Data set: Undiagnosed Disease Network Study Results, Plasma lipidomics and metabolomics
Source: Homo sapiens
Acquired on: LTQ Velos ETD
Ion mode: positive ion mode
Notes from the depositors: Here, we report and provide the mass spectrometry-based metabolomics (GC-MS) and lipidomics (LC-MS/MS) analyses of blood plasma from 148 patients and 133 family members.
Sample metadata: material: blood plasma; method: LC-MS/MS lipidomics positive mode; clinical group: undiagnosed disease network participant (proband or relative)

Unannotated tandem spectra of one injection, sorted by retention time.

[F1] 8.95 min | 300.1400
mz,intensity
91.0630,2
130.0499,2
144.0056,3
196.1571,7
204.0269,3
217.1986,5
218.1596,11
222.2768,2
226.0186,3
233.1430,6
240.1035,8
242.1005,5
258.1934,2
264.2561,3
265.1824,2
268.2191,2
282.1911,38
283.2751,100

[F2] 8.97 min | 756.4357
mz,intensity
283.3196,12
600.3079,11
635.0784,14
658.4895,15
661.3403,11
662.4700,13
669.2222,94
671.2582,100
672.2419,13
693.3753,20
696.1770,12
697.4120,46
698.3634,27
720.3154,11
724.3255,13
737.7557,10
739.0389,50
748.0983,11

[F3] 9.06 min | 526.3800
mz,intensity
104.1069,45
105.1103,15
106.1108,2
125.0002,2
184.0735,100
185.0771,38
186.0778,26
258.1140,1
260.1171,1
343.3119,2
508.3668,13
526.3776,33

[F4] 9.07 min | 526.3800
mz,intensity
184.0027,22
185.0024,8
185.9918,6
506.2997,4
507.3213,26
508.2973,100

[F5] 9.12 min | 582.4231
mz,intensity
283.2064,11
524.2911,100
525.1156,2
526.1194,7
527.2026,2
564.3661,3
565.4028,46

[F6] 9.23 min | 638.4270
mz,intensity
165.0313,14
166.0347,2
229.0992,2
239.0831,2
241.0628,6
242.0668,2
297.1251,7
298.1287,7
353.1882,51
354.1913,63
393.0866,2
470.1601,1
525.2211,7
526.1557,3
526.2248,20
581.2829,15
582.2031,5
582.2864,100

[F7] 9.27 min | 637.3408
mz,intensity
165.0313,13
229.0990,2
239.0838,2
241.0627,7
297.1252,11
337.0237,1
353.1880,92
393.0873,3
469.1585,2
525.1542,5
525.2228,22
581.2095,8
581.2842,92
637.3425,100

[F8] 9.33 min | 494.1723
mz,intensity
136.8913,6
245.1665,5
295.2794,7
309.2971,6
357.2705,8
357.9867,6
371.2640,5
409.1471,8
434.3879,7
435.1829,6
445.0499,21
456.7504,8
458.3126,9
460.1611,7
475.3203,14
476.2976,100
477.2446,23
485.5309,35

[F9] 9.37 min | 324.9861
mz,intensity
123.0386,17
151.1917,7
168.1675,5
171.0774,9
193.1790,12
195.1401,5
209.1800,8
225.1433,8
251.1965,5
261.2465,5
265.1276,28
267.1468,17
268.2426,7
275.3414,9
289.2859,8
293.1237,13
307.2435,100
308.3785,14

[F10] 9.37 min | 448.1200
mz,intensity
147.0656,12
148.0642,4
149.0450,23
149.0625,5
150.0438,9
151.0416,14
223.0643,3
225.0462,5
226.0457,5
327.9850,8
328.8337,3
342.0185,25
343.0159,37
344.0159,100
360.0295,15
361.0260,30
362.0269,67
432.0891,4

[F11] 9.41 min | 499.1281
mz,intensity
235.1269,3
255.0511,2
307.0260,3
311.1455,2
365.2115,2
379.1350,2
411.2086,3
413.9926,4
422.9381,2
425.3016,4
439.2491,8
440.3767,3
441.3021,4
442.2134,3
464.1638,3
480.3354,10
481.3494,14
482.2203,100

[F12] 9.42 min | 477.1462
mz,intensity
137.0535,5
164.8945,6
269.1465,5
283.2126,5
329.1215,6
357.1165,9
391.8107,5
403.2024,13
417.0884,9
418.2627,6
419.2009,14
421.1136,7
436.0410,5
441.1891,16
444.3324,9
445.2999,6
459.1170,100
460.1908,19

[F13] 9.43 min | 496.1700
mz,intensity
104.0342,2
184.0517,19
213.0494,3
234.2151,3
283.2023,9
288.2130,5
328.1827,3
408.0757,3
411.1782,5
424.0503,4
436.0530,8
439.2794,3
440.1728,4
452.0948,3
453.6948,3
460.3891,7
478.2071,100
479.2697,48

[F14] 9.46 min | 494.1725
mz,intensity
168.9750,9
201.9797,8
219.1223,6
277.1430,6
321.1806,8
325.1321,8
345.0992,6
371.3163,7
409.0003,8
434.1704,9
436.6979,10
448.4009,7
453.1859,9
459.1487,10
476.2483,100
477.2882,81
478.0421,7
485.2081,24

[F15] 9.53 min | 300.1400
mz,intensity
100.0089,6
113.0514,7
138.9838,10
153.8647,5
168.0509,6
194.0232,10
195.0398,5
212.2023,25
236.1176,7
240.0996,26
242.0818,9
255.1918,18
258.0117,22
266.1497,8
270.2793,6
273.1046,9
282.1922,65
283.1176,100

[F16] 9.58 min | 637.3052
mz,intensity
307.1433,4
337.0147,28
363.2388,8
371.1336,4
393.0568,100
413.0444,12
449.1154,9
469.0943,19
525.1512,32
581.2107,84

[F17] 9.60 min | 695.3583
mz,intensity
364.9313,19
369.3440,16
402.7721,11
433.3665,13
457.1563,12
508.2449,14
522.5135,11
565.3171,14
607.3185,19
610.1113,35
613.2919,9
621.3917,13
635.0045,11
637.2576,48
639.4228,14
677.3712,63
678.3994,24
695.3601,100

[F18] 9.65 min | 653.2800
mz,intensity
99.0262,1
181.0262,2
329.0975,8
369.1830,20
385.1606,3
409.0639,7
447.1701,6
485.0959,1
541.1578,32
597.2204,100
621.3103,1
653.2824,78

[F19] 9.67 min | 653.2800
mz,intensity
329.0296,3
369.1160,37
385.0468,2
447.1035,10
541.0664,10
597.1219,100

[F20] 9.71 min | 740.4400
mz,intensity
96.0047,1
153.8036,1
181.0245,2
184.0736,10
184.9966,1
206.1104,1
215.9166,1
240.8287,2
267.9485,1
309.2787,3
369.1832,100
447.1705,28
548.0668,1
597.2802,3
612.0042,1
621.3094,5
653.3402,8
670.2198,2

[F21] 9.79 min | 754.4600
mz,intensity
369.2666,15
447.2062,4
564.2313,4
618.2795,2
638.2916,3
651.0211,2
653.2325,100
654.3156,2
667.2988,2
669.2595,9
670.1075,2
680.5850,2
694.4224,7
695.4329,3
696.5912,2
698.3475,2
736.0082,4
737.1998,8

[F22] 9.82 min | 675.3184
mz,intensity
397.1213,5
407.2435,7
469.0968,100
470.1327,21
530.6802,4
590.0549,8
601.3961,4
615.3957,7
619.3248,7
631.2497,4
639.4512,7
645.3106,4
656.8389,8
657.6599,17

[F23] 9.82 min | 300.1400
mz,intensity
113.0840,8
151.9662,11
172.1845,21
208.0695,11
223.0887,10
238.1073,9
240.0704,39
240.9029,11
245.0392,11
255.0471,23
257.2681,20
258.0875,10
264.1175,17
266.1600,9
268.7280,13
272.2694,42
282.2168,84
283.2162,100

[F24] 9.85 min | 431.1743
mz,intensity
128.8690,2
160.9461,78
178.9718,16
215.0912,3
224.9679,41
243.0397,4
255.0343,5
271.1372,3
279.0473,5
281.1391,2
311.0456,5
318.9828,37
335.1009,25
342.9764,5
357.0764,3
367.2072,2
375.0354,100
413.1664,4

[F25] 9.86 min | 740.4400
mz,intensity
115.0541,7
184.0733,83
213.1270,16
253.0365,7
309.2777,9
313.2547,6
319.0233,8
357.9843,6
362.9698,6
368.6591,6
369.1823,100
405.7420,6
447.1706,24
548.2740,14
549.2723,34
550.2766,10
672.8416,7
680.9387,8

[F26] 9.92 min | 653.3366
mz,intensity
171.1384,10
181.0265,21
227.2000,7
228.2055,5
276.3167,5
309.2821,6
310.2836,8
353.1884,14
354.1900,9
355.1895,6
369.1827,100
409.0590,5
447.1691,38
512.4022,16
541.1586,17
596.2936,5
597.2230,30
621.3001,6

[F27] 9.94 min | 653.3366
mz,intensity
369.0590,100
447.0697,24
512.4034,7
532.9980,1
541.0519,2
559.0096,1
568.0820,3
579.1245,2
593.1261,3
595.2809,3
596.4609,6
597.1433,31
609.7402,2
617.3958,2
618.3696,1
629.1196,2
635.2318,5
636.2422,9

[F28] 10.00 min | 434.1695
mz,intensity
237.0361,30
385.0456,100
416.3466,6
417.0765,19

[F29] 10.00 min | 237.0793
mz,intensity
103.9972,75
105.1174,19
109.0515,26
121.0657,8
151.1837,17
153.1107,8
159.1734,7
162.0003,8
163.0730,8
177.1242,24
179.0743,26
180.0630,6
190.8641,10
195.1402,19
201.0860,10
209.0310,16
219.1357,100
219.7554,17

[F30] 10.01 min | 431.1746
mz,intensity
160.9320,81
178.9720,19
215.0534,5
224.9720,38
242.9566,5
255.1148,5
279.1624,5
311.1288,10
318.9995,44
320.9944,6
335.1890,21
342.9282,8
357.0963,6
375.1087,100
376.1292,5
413.2281,15
415.0374,5
431.1768,18

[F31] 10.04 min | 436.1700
mz,intensity
134.9907,1
143.1422,1
163.0606,16
164.0613,2
165.0571,7
181.0720,2
237.0797,81
238.0801,31
239.0763,100
274.8074,2
283.0490,3
303.0267,1
383.6595,2
387.1144,3

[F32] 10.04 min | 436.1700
mz,intensity
237.0389,9
238.1304,5
239.0817,15
313.1061,1
385.3405,2
387.0675,100
387.6749,2
416.7039,1
418.9427,27

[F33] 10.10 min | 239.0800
mz,intensity
74.0800,15
89.1096,12
111.0428,9
112.9944,7
127.1270,7
133.0135,95
137.0710,8
155.1593,27
175.1581,8
177.0139,32
179.0966,14
183.1629,6
193.1057,26
195.0294,18
196.9910,40
203.0061,36
220.9961,100
221.9668,31

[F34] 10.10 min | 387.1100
mz,intensity
149.0449,11
151.0417,4
163.0607,100
164.0602,16
165.0572,51
181.0714,15
182.0719,3
183.0679,9
237.0793,3
239.0758,3
281.0518,7
282.0520,4
283.0486,29
299.0402,5
299.0651,5
300.0608,3
301.0598,17
387.1157,5

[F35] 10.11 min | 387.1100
mz,intensity
133.0956,1
163.0011,100
164.0532,28
165.0226,65
180.9369,7
183.0148,3
238.1711,1
281.1101,1
283.0107,6
331.2407,2
341.3733,1
369.3326,2
370.4057,1

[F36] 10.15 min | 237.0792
mz,intensity
104.1086,31
109.0946,5
113.1055,2
120.9388,10
123.0033,31
136.9485,3
153.0352,13
166.8094,7
171.1457,9
177.1859,17
179.1334,21
179.8640,3
181.0966,3
191.0990,15
192.8802,1
195.1111,27
219.1082,100

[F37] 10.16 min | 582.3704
mz,intensity
375.0640,56
429.9464,2
431.1386,100
470.2259,10
487.1635,55
526.1693,80

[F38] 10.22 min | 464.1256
mz,intensity
225.0869,8
239.2274,13
257.0837,11
265.1761,9
328.9861,8
334.1488,8
344.1363,10
378.7946,17
403.2879,16
404.3269,15
405.4297,9
406.4397,9
423.0763,9
428.7080,14
429.3239,8
445.3635,66
446.4917,94
447.1461,100

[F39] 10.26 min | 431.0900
mz,intensity
147.0659,8
149.0450,23
149.0625,3
150.0440,3
151.0416,9
161.0365,4
167.0554,2
179.0468,1
225.0437,2
227.0398,2
326.9854,4
341.0179,19
342.0186,18
343.0158,100
359.0290,12
360.0293,11
361.0267,65
431.0873,20

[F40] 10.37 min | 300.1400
mz,intensity
94.9364,9
114.1099,13
131.9244,6
175.0663,6
181.2351,28
212.2414,11
216.0470,12
219.1005,20
223.9144,14
240.2773,56
244.2502,11
244.9760,10
250.0843,10
270.1992,9
272.2015,17
282.2740,83
283.2016,100
284.0646,10

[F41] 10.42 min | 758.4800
mz,intensity
149.0450,11
184.0737,34
219.1746,20
220.1788,20
221.0846,15
281.0522,31
299.0621,17
341.0173,24
355.0703,18
357.1458,10
359.0302,14
415.0372,21
429.0898,11
575.4277,100
699.4199,66
699.9151,24
702.4086,9
758.4771,71

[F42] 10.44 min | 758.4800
mz,intensity
219.1985,6
280.9393,11
321.1785,7
428.9514,8
503.0375,18
505.2789,5
539.3112,4
540.2635,6
575.4476,5
670.5407,6
672.8953,9
698.4917,23
699.4665,100
700.7912,15
702.3759,10
722.4926,5
740.4376,12
741.5222,12

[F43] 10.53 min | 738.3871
mz,intensity
229.0587,2
397.3483,3
418.4180,4
548.1731,100
608.0980,2
653.1550,3
665.3053,2
678.3082,6
679.3221,1
680.3647,3
694.5024,2
695.3679,2
702.5543,2
703.3669,2
709.7786,1
719.3596,2
720.3926,5
721.3995,5

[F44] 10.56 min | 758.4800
mz,intensity
191.1580,11
281.0822,21
364.3253,29
374.1500,10
429.0605,18
503.0094,42
504.0900,12
505.1822,45
673.1867,16
698.2068,21
699.1662,87
699.9132,100
700.9572,25
702.2169,15
738.9691,12
740.5189,27
741.3785,30
742.2599,10

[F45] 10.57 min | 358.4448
mz,intensity
269.2484,100
296.8625,85
335.1443,67

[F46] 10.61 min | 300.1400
mz,intensity
74.0833,14
114.1103,34
124.1078,24
138.0534,20
144.0509,12
152.9417,27
178.0942,12
192.0733,23
197.1694,17
201.1480,32
208.8883,41
216.2385,17
240.2460,20
241.1024,30
243.2243,27
273.0896,70
282.2555,63
283.1865,100

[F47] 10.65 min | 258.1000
mz,intensity
117.0247,6
149.0668,5
160.0686,9
181.8963,6
184.1844,5
192.0890,6
198.0977,10
200.0703,10
200.8451,9
205.1002,6
212.1598,6
212.9606,7
216.1139,5
221.8141,7
223.1353,19
239.1343,9
240.2085,52
241.1157,100

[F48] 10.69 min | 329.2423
mz,intensity
123.0427,19
137.0531,33
165.0480,13
181.1619,27
183.0645,40
186.2108,17
187.1370,16
196.9968,52
237.2906,20
239.2687,15
241.0621,10
252.9141,45
255.1242,100
269.2397,31
271.2111,18
283.3010,39
311.1623,97
312.3525,20

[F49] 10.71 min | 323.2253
mz,intensity
123.0984,10
175.1407,6
179.0063,6
190.8627,6
193.1980,6
207.0999,7
209.0621,14
235.1735,17
261.2554,9
262.2142,16
263.1581,30
265.1920,17
277.2857,8
281.1965,10
287.2910,8
295.1750,6
305.2008,100
306.0021,10

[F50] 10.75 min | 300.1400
mz,intensity
97.9618,6
112.9760,6
121.9747,5
134.8762,6
140.0179,7
158.0115,6
222.9858,13
226.2025,6
240.1178,17
241.1850,17
242.1565,8
245.0682,5
256.2616,7
259.0458,11
265.2125,9
282.2553,70
283.1046,100
284.1382,18

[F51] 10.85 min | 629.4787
mz,intensity
281.1316,22
311.1114,17
323.2054,46
367.1042,16
383.1854,20
499.3479,21
537.2366,20
541.2305,36
544.1924,39
545.0823,43
569.3505,41
571.3333,28
573.3390,59
574.2566,18
593.4418,22
594.3445,17
611.4019,100
612.3284,90

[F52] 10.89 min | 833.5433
mz,intensity
219.0960,7
355.1156,17
362.0913,8
542.2874,9
598.4507,9
630.3217,13
648.2490,11
686.4673,34
703.4283,15
704.4125,100
742.1955,13
748.2060,20
749.0049,11
760.4482,42
770.4462,10
773.4229,11
815.5873,13
816.5291,28

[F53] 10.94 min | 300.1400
mz,intensity
97.0827,10
113.0938,6
123.1117,7
156.9886,11
201.0998,17
203.0241,19
212.1131,22
214.2541,14
223.0096,5
240.2437,57
242.8498,10
245.1897,10
254.1163,24
259.1191,13
265.2457,16
272.3037,7
282.2234,100
283.2695,84

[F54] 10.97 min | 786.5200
mz,intensity
350.1611,72
481.1820,19
533.1990,40
568.2927,45
650.0312,23
688.2629,17
692.5719,18
701.2206,100
702.1436,62
705.2976,17
726.1430,27
726.8883,30
728.2568,55
729.3008,72
730.4081,59
768.4340,38
769.5513,29
777.3735,21

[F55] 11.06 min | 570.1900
mz,intensity
163.0304,1
357.1217,2
371.0356,10
372.1050,8
373.1450,23
447.0455,1
505.0781,3
520.1226,8
521.0912,100
552.6928,2
553.4466,3

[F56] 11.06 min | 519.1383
mz,intensity
103.9995,3
134.9804,3
147.0656,25
149.0449,59
163.0621,4
221.0850,18
223.0634,6
225.0434,4
232.1343,3
264.7160,3
281.0513,100
299.0618,60
326.9662,19
341.0191,19
344.9763,23
359.0278,8
415.0383,24

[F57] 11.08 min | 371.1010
mz,intensity
91.0571,2
149.0450,6
223.0652,1
266.9992,60
268.9783,4
281.0515,10
285.0100,100
299.0620,5
325.3281,3
339.0386,5
355.0703,88

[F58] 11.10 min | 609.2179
mz,intensity
254.9575,12
273.0145,19
306.9477,19
349.1352,18
451.1603,17
521.8049,36
524.0959,37
533.0854,16
535.4034,14
545.5727,20
548.4465,14
549.3196,30
550.4974,22
553.2810,44
571.9203,20
573.4294,14
591.1667,100
592.3320,74

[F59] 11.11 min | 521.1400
mz,intensity
280.9795,18
281.9511,9
282.9474,27
299.1089,5
300.0209,4
300.9608,6
416.9456,4
461.1087,1
502.6003,2
503.3575,5
504.9633,100

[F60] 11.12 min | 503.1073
mz,intensity
147.0658,35
149.0450,100
167.0556,11
221.0845,27
225.0446,2
239.0956,7
281.0515,100
299.0620,62
324.9862,1
326.9662,31
341.0179,24
344.9769,35
359.0291,15
399.0072,2
415.0372,61

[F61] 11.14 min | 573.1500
mz,intensity
572.3618,17
573.1478,100
573.3602,7

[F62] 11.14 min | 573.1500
mz,intensity
369.0106,4
373.0914,6
374.0837,9
375.0753,14
376.0749,17
429.2883,5
443.2957,4
497.1898,4
513.2307,6
515.3124,5
522.3013,7
523.0432,12
524.0893,100
554.4410,5
555.4193,23
556.3702,6
563.9337,21
564.8394,4

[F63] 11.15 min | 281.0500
mz,intensity
108.9745,5
120.8877,8
123.1361,12
125.0415,6
146.8906,6
150.0455,11
151.0634,12
178.1345,6
205.2091,10
206.0735,20
206.9625,44
221.1144,12
235.2939,12
239.1474,12
245.1566,17
253.1897,7
262.1875,6
263.2866,100

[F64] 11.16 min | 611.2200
mz,intensity
311.1693,33
312.2634,20
355.0886,8
356.0771,24
449.4030,5
499.2749,5
505.4451,6
525.6575,10
527.1100,7
551.2999,6
553.4337,12
555.2339,13
578.1981,5
590.5300,5
592.7477,13
593.4500,97
594.4991,100
600.0488,13

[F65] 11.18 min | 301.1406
mz,intensity
114.9058,4
155.0816,2
164.9522,6
170.9742,2
189.0986,3
224.1685,3
231.1364,2
240.2633,88
241.2261,12
245.0188,8
255.2805,7
259.1491,3
270.2699,3
282.2318,2
283.0534,14
284.1930,3
292.2087,2
301.1387,100

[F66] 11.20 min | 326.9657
mz,intensity
98.9841,1
105.0332,1
137.0235,3
215.0707,11
249.1476,1
311.9417,1
326.9656,100

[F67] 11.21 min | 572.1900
mz,intensity
137.8676,77
139.0102,81
144.1597,74
150.1328,67
166.0451,65
168.9784,69
203.0208,100
235.9756,60
252.9408,72
444.7063,71

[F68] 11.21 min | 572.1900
mz,intensity
357.0795,3
373.0849,10
373.9984,12
375.0838,9
449.2006,3
467.8592,3
487.1212,8
509.0132,3
512.1484,4
513.6149,3
522.9581,100
523.5913,4
537.4144,5
554.2628,17
555.1622,15
563.2307,70
564.0003,8
564.6161,3

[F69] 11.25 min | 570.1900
mz,intensity
255.1499,2
283.0625,3
371.1252,10
372.1116,7
373.1260,28
389.4479,2
431.2220,3
477.4130,11
478.3761,6
485.0109,3
505.3042,3
519.4622,3
520.1652,6
521.1066,100
534.9629,2
551.5818,3
552.4771,5
553.3836,12

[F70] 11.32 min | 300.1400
mz,intensity
114.1105,7
115.0568,3
156.1043,3
182.0356,4
185.2041,10
193.8842,16
211.1288,7
221.2320,5
226.1849,23
237.9016,5
240.0523,17
241.1187,16
245.0553,7
254.0889,3
258.2511,19
264.0491,13
282.2176,57
283.1886,100

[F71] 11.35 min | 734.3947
mz,intensity
180.9089,3
260.0038,8
302.1635,14
310.0722,4
348.1131,14
366.1437,11
369.0975,70
433.0669,3
448.1725,22
464.1819,55
466.1834,3
481.1495,12
482.1888,29
528.1390,100
621.2369,46
678.2330,48
716.2789,4
717.3844,2

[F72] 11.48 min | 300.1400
mz,intensity
110.0080,6
123.0139,5
125.0072,8
140.1690,5
167.9758,5
171.1649,7
188.9926,7
190.1567,7
226.1891,8
237.2390,5
241.1821,6
242.1311,10
254.2586,8
255.2173,7
256.3151,7
282.2139,95
283.0863,66
300.1378,100

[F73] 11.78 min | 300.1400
mz,intensity
299.3142,21
300.0762,1
300.0907,1
300.1449,100
300.2035,1
300.2172,1
300.2334,1
300.3139,3

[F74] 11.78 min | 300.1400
mz,intensity
123.1196,18
127.9498,20
133.0983,10
138.0228,17
167.9332,12
170.1555,17
215.2058,8
226.2075,23
228.2245,20
231.0475,9
240.1497,47
241.0678,65
264.0995,13
265.3208,23
272.1034,12
282.1483,100
283.1077,93
284.0618,25
